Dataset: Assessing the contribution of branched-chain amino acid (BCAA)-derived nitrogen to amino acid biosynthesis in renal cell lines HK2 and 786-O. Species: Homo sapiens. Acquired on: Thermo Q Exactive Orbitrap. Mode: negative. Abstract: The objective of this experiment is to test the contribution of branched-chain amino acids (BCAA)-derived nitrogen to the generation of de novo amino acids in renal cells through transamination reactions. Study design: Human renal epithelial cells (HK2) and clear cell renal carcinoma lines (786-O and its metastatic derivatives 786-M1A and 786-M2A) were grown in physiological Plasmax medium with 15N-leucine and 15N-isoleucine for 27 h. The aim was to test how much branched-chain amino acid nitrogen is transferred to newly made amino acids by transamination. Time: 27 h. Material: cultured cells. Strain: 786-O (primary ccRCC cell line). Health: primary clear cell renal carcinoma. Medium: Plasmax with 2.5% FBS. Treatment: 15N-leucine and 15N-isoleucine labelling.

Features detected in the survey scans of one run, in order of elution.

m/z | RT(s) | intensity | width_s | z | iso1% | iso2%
125.900 | 1102 | 1.9e5 | 17 | - | - | -
612.795 | 1102 | 8.3e4 | 37 | - | - | -
219.163 | 1102 | 7.9e4 | 58 | - | - | -
311.890 | 1102 | 7.5e4 | 58 | - | - | -
417.855 | 1102 | 7.3e4 | 38 | - | - | -
138.019 | 1103 | 5.3e5 | 10 | - | - | -
458.827 | 1103 | 5.4e4 | 46 | - | - | -
156.951 | 1105 | 7.8e4 | 12 | - | - | -
115.003 | 1107 | 8.2e4 | 58 | - | - | -
347.885 | 1108 | 1.1e5 | 34 | - | - | -
130.963 | 1108 | 5.5e4 | 58 | - | - | -
152.035 | 1111 | 1.8e5 | 22 | - | - | -
84.009 | 1112 | 5.5e5 | 28 | - | - | -
125.900 | 1113 | 1.8e5 | 17 | - | - | -
76.970 | 1113 | 1.7e5 | 9 | - | - | -
160.849 | 1113 | 5.2e4 | 110 | - | - | -
121.029 | 1114 | 6.2e5 | 27 | - | - | -
129.092 | 1114 | 4.2e5 | 32 | - | - | -
107.934 | 1114 | 3.3e5 | 14 | - | - | -
364.872 | 1116 | 8.9e4 | 50 | - | - | -
405.845 | 1116 | 6.3e4 | 33 | - | - | -
397.858 | 1118 | 7.4e4 | 61 | - | - | -
117.928 | 1124 | 4.2e5 | 5 | - | - | -
114.934 | 1124 | 1.7e5 | 34 | - | - | -
99.925 | 1124 | 1.6e5 | 9 | - | - | -
118.926 | 1124 | 1.0e5 | 5 | - | - | -
134.894 | 1124 | 5.2e4 | 5 | - | - | -
344.876 | 1126 | 9.5e4 | 64 | - | - | -
116.959 | 1127 | 6.0e5 | 27 | - | - | -
138.019 | 1127 | 5.1e5 | 5 | - | - | -
80.012 | 1127 | 3.0e5 | 13 | - | - | -
96.977 | 1127 | 2.0e5 | 150 | - | - | -
125.900 | 1127 | 1.7e5 | 16 | - | - | -
76.970 | 1133 | 1.8e5 | 13 | - | - | -
115.003 | 1133 | 7.4e4 | 17 | - | - | -
125.900 | 1137 | 1.5e5 | 12 | - | - | -
121.029 | 1139 | 6.3e5 | 16 | - | - | -
107.934 | 1139 | 2.7e5 | 16 | - | - | -
98.024 | 1139 | 2.1e5 | 32 | - | - | -
122.967 | 1140 | 4.4e5 | 39 | - | - | -
80.012 | 1142 | 2.4e5 | 13 | - | - | -
291.894 | 1142 | 8.6e4 | 84 | - | - | -
146.965 | 1143 | 5.9e5 | 42 | - | - | -
138.019 | 1143 | 5.3e5 | 17 | - | - | -
78.919 | 1147 | 1.5e5 | 66 | - | - | -
115.003 | 1150 | 8.2e4 | 17 | - | - | -
121.029 | 1152 | 5.9e5 | 13 | - | - | -
105.936 | 1152 | 5.8e5 | 8 | - | - | -
84.009 | 1152 | 4.9e5 | 6 | - | - | -
125.900 | 1153 | 1.4e5 | 12 | - | - | -
123.902 | 1155 | 4.4e5 | 104 | - | - | -
219.163 | 1155 | 8.1e4 | 153 | - | - | -
105.936 | 1156 | 5.7e5 | 17 | - | - | -
341.868 | 1156 | 8.6e4 | 56 | - | - | -
152.035 | 1157 | 1.8e5 | 35 | - | - | -
138.019 | 1159 | 5.2e5 | 7 | - | - | -
80.917 | 1159 | 2.0e5 | 78 | - | - | -
143.915 | 1160 | 1.9e5 | 83 | - | - | -
414.846 | 1161 | 5.8e4 | 21 | - | - | -
146.965 | 1163 | 7.3e5 | 84 | - | - | -
121.029 | 1163 | 6.1e5 | 16 | - | - | -
134.961 | 1163 | 2.4e5 | 98 | - | - | -
125.900 | 1165 | 1.3e5 | 13 | - | - | -
84.009 | 1168 | 4.7e5 | 9 | 1 | 5 | -
96.960 | 1168 | 8.8e4 | 236 | - | - | -
195.905 | 1170 | 7.9e5 | 23 | 1 | 8 | -
272.882 | 1170 | 3.9e5 | 5 | - | - | -
192.911 | 1170 | 2.7e5 | 15 | - | - | -
196.903 | 1170 | 2.1e5 | 9 | - | - | -
273.882 | 1170 | 9.0e4 | 8 | - | - | -
123.946 | 1170 | 5.9e4 | 12 | - | - | -
134.894 | 1170 | 5.3e4 | 14 | - | - | -
138.019 | 1172 | 4.9e5 | 18 | - | - | -
120.972 | 1172 | 2.7e5 | 7 | - | - | -
125.900 | 1172 | 1.3e5 | 5 | - | - | -
125.900 | 1177 | 1.5e5 | 15 | - | - | -
107.934 | 1179 | 2.5e5 | 34 | - | - | -
80.917 | 1179 | 2.1e5 | 12 | - | - | -
152.926 | 1179 | 5.7e4 | 158 | - | - | -
138.019 | 1187 | 5.3e5 | 10 | - | - | -
98.024 | 1188 | 2.2e5 | 39 | - | - | -
76.970 | 1191 | 1.7e5 | 10 | - | - | -
125.900 | 1194 | 1.3e5 | 14 | - | - | -
84.009 | 1196 | 4.6e5 | 16 | - | - | -
115.003 | 1196 | 8.2e4 | 25 | - | - | -
76.970 | 1199 | 1.7e5 | 12 | - | - | -
138.019 | 1200 | 5.2e5 | 9 | - | - | -
121.029 | 1201 | 6.4e5 | 35 | - | - | -
78.919 | 1203 | 1.9e5 | 57 | - | - | -
148.961 | 1203 | 5.9e4 | 117 | - | - | -
308.882 | 1204 | 6.3e4 | 140 | - | - | -
140.919 | 1205 | 1.5e5 | 105 | - | - | -
125.900 | 1205 | 1.2e5 | 7 | - | - | -
121.029 | 1207 | 6.1e5 | 5 | - | - | -
138.019 | 1208 | 5.4e5 | 8 | - | - | -
156.942 | 1213 | 7.7e5 | 6 | - | - | -
102.056 | 1213 | 1.7e5 | 5 | - | - | -
76.970 | 1213 | 1.6e5 | 9 | - | - | -
115.003 | 1213 | 6.7e4 | 13 | - | - | -
98.024 | 1214 | 2.2e5 | 70 | - | - | -
125.899 | 1214 | 1.4e5 | 30 | - | - | -
80.917 | 1219 | 1.9e5 | 21 | - | - | -
76.970 | 1219 | 1.8e5 | 9 | - | - | -
78.919 | 1219 | 1.7e5 | 13 | - | - | -
143.915 | 1221 | 1.9e5 | 58 | - | - | -
85.029 | 1221 | 1.4e5 | 24 | - | - | -
105.936 | 1222 | 4.8e5 | 27 | - | - | -
172.970 | 1222 | 1.7e5 | 182 | - | - | -
121.029 | 1223 | 6.2e5 | 18 | - | - | -
84.009 | 1223 | 4.6e5 | 13 | - | - | -
120.972 | 1223 | 3.9e5 | 25 | - | - | -
154.959 | 1227 | 8.2e4 | 151 | - | - | -
115.003 | 1227 | 7.4e4 | 16 | - | - | -
78.919 | 1231 | 1.5e5 | 18 | - | - | -
118.009 | 1233 | 1.4e5 | 236 | - | - | -
115.003 | 1235 | 7.9e4 | 7 | - | - | -
134.961 | 1236 | 2.5e5 | 87 | - | - | -
138.019 | 1238 | 5.4e5 | 20 | - | - | -
120.972 | 1238 | 4.2e5 | 38 | - | - | -
121.029 | 1242 | 6.5e5 | 26 | - | - | -
164.939 | 1242 | 8.4e4 | 123 | - | - | -
115.003 | 1243 | 7.4e4 | 25 | - | - | -
95.980 | 1244 | 2.6e5 | 23 | - | - | -
191.019 | 1244 | 1.6e5 | 191 | - | - | -
125.900 | 1244 | 1.4e5 | 33 | - | - | -
105.936 | 1246 | 4.7e5 | 18 | - | - | -
102.056 | 1246 | 1.8e5 | 75 | - | - | -
168.960 | 1246 | 1.0e5 | 119 | - | - | -
256.890 | 1246 | 9.1e4 | 135 | - | - | -
165.019 | 1247 | 2.4e5 | 225 | 1 | 12 | -
143.915 | 1248 | 2.5e5 | 26 | - | - | -
190.918 | 1248 | 7.4e4 | 122 | - | - | -
85.029 | 1253 | 1.5e5 | 21 | - | - | -
125.900 | 1255 | 1.4e5 | 13 | - | - | -
130.050 | 1259 | 7.9e4 | 216 | - | - | -
138.019 | 1260 | 5.1e5 | 14 | - | - | -
78.919 | 1260 | 1.6e5 | 19 | - | - | -
121.029 | 1262 | 6.4e5 | 25 | - | - | -
80.917 | 1264 | 2.2e5 | 42 | - | - | -
134.961 | 1264 | 2.0e5 | 30 | - | - | -
76.970 | 1264 | 1.9e5 | 12 | - | - | -
138.019 | 1266 | 5.3e5 | 6 | - | - | -
107.934 | 1269 | 2.6e5 | 60 | - | - | -
76.970 | 1271 | 1.6e5 | 10 | - | - | -
105.936 | 1273 | 6.9e5 | 19 | - | - | -
138.019 | 1273 | 5.3e5 | 7 | - | - | -
123.902 | 1273 | 5.2e5 | 19 | - | - | -
125.900 | 1274 | 2.0e5 | 15 | - | - | -
120.972 | 1275 | 2.8e5 | 39 | - | - | -
96.969 | 1278 | 7.0e5 | 82 | - | - | -
85.029 | 1278 | 1.4e5 | 28 | - | - | -
80.917 | 1279 | 2.8e5 | 21 | - | - | -
140.919 | 1279 | 1.8e5 | 139 | - | - | -
125.900 | 1280 | 2.1e5 | 7 | - | - | -
76.970 | 1280 | 1.7e5 | 14 | - | - | -
235.121 | 1280 | 9.2e4 | 22 | - | - | -
107.934 | 1284 | 4.5e5 | 12 | - | - | -
78.919 | 1284 | 2.3e5 | 30 | - | - | -
126.905 | 1284 | 2.0e5 | 41 | - | - | -
152.035 | 1284 | 1.9e5 | 122 | - | - | -
80.917 | 1295 | 2.7e5 | 11 | - | - | -
78.919 | 1295 | 2.1e5 | 5 | - | - | -
142.917 | 1295 | 1.9e5 | 267 | - | - | -
76.970 | 1295 | 1.6e5 | 7 | - | - | -
123.902 | 1296 | 7.5e5 | 51 | - | - | -
169.849 | 1296 | 7.4e5 | 35 | - | - | -
121.029 | 1296 | 6.3e5 | 22 | - | - | -
107.934 | 1296 | 5.6e5 | 10 | - | - | -
167.851 | 1296 | 5.3e5 | 34 | - | - | -
125.900 | 1298 | 2.6e5 | 60 | - | - | -
83.036 | 1298 | 7.7e4 | 108 | - | - | -
219.143 | 1299 | 5.2e4 | 36 | - | - | -
78.919 | 1300 | 2.0e5 | 13 | - | - | -
219.163 | 1301 | 7.3e4 | 19 | - | - | -
167.851 | 1305 | 5.5e5 | 14 | - | - | -
169.849 | 1307 | 7.4e5 | 9 | - | - | -
205.159 | 1308 | 3.1e5 | 25 | 1 | 13 | -
107.934 | 1311 | 5.8e5 | 31 | - | - | -
80.917 | 1311 | 2.5e5 | 26 | - | - | -
102.056 | 1312 | 1.9e5 | 38 | - | - | -
76.970 | 1312 | 1.5e5 | 23 | - | - | -
78.919 | 1313 | 1.9e5 | 101 | - | - | -
138.019 | 1316 | 5.7e5 | 13 | - | - | -
121.029 | 1317 | 6.4e5 | 21 | - | - | -
126.905 | 1320 | 1.8e5 | 30 | - | - | -
118.918 | 1322 | 9.6e4 | 9 | - | - | -
288.886 | 1326 | 9.2e4 | 262 | - | - | -
414.845 | 1326 | 6.3e4 | 53 | - | - | -
169.849 | 1330 | 6.7e5 | 18 | - | - | -
364.872 | 1330 | 8.0e4 | 172 | - | - | -
123.902 | 1331 | 7.3e5 | 12 | - | - | -
121.029 | 1331 | 6.1e5 | 28 | - | - | -
107.934 | 1331 | 5.9e5 | 9 | - | - | -
76.970 | 1337 | 1.6e5 | 12 | - | - | -
123.902 | 1339 | 7.3e5 | 13 | - | - | -
94.993 | 1340 | 4.5e5 | 10 | - | - | -
146.965 | 1343 | 5.8e5 | 6 | - | - | -
138.019 | 1343 | 5.7e5 | 36 | - | - | -
146.965 | 1348 | 7.5e5 | 5 | - | - | -
80.917 | 1348 | 1.9e5 | 10 | - | - | -
